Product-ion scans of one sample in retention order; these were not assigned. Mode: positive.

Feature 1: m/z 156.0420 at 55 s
MZ, INTENSITY
72.9373, 61
73.9376, 3
74.0967, 14
74.9380, 3
90.9477, 22
100.0182, 3
113.9637, 77
114.9661, 7
115.9637, 15
124.8347, 3
130.0629, 12
131.9742, 40
132.9762, 5
133.9740, 3
156.0420, 100

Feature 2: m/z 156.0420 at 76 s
MZ, INTENSITY
58.0657, 3
66.0491, 2
72.9373, 80
73.9377, 4
74.0966, 21
74.9378, 6
90.9476, 31
97.0284, 5
113.9636, 100
114.9655, 14
115.9637, 15
130.0627, 4
131.9741, 44
132.9596, 3
132.9754, 7
133.9751, 3
152.8353, 3
156.0419, 98

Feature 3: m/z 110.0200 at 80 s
MZ, INTENSITY
54.9122, 4
67.0546, 6
72.9375, 18
77.9992, 7
87.0041, 100
100.0249, 7

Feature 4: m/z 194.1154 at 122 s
MZ, INTENSITY
58.0655, 18
64.9771, 1
71.9521, 11
107.0489, 4
111.9680, 5
112.9665, 2
129.9786, 2
130.9886, 2
135.0439, 60
136.0474, 2
148.9772, 1
150.1016, 1
194.1170, 100

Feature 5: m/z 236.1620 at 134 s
MZ, INTENSITY
86.1090, 2
90.9767, 12
105.9546, 3
172.9942, 2
236.1616, 100

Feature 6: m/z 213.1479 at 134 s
MZ, INTENSITY
71.0129, 3
88.0755, 8
90.9033, 12
103.9474, 2
121.9577, 8
129.0474, 2
130.9579, 18
131.9296, 33
145.0433, 3
148.9418, 2
148.9688, 47
149.9403, 96
155.8545, 2
167.9499, 3
172.9564, 5
173.0002, 3
206.1691, 2
213.1457, 100

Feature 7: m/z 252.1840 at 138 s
MZ, INTENSITY
51.9399, 14
71.0496, 20
81.0704, 21
83.0860, 27
95.0856, 42
135.8840, 19
228.1080, 24
252.1844, 100

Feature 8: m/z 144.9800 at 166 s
MZ, INTENSITY
62.9293, 20
103.9554, 11
121.9660, 100
122.9694, 2
144.9820, 3

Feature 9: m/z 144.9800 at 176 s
MZ, INTENSITY
62.9295, 20
103.9555, 11
121.9661, 100
144.9823, 5

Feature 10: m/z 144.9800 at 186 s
MZ, INTENSITY
62.9294, 20
103.9554, 13
120.9650, 3
121.9660, 100
144.9824, 3

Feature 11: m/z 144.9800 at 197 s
MZ, INTENSITY
62.9294, 18
103.9555, 10
120.9645, 3
121.9660, 100
144.9821, 3

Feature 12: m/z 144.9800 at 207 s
MZ, INTENSITY
62.9294, 16
103.9555, 10
120.9649, 4
121.9661, 100
144.9817, 4

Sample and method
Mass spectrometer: Q Exactive
Method: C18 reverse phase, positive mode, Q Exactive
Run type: blank
Project: CMI - SEED - Cecum Metabolomics
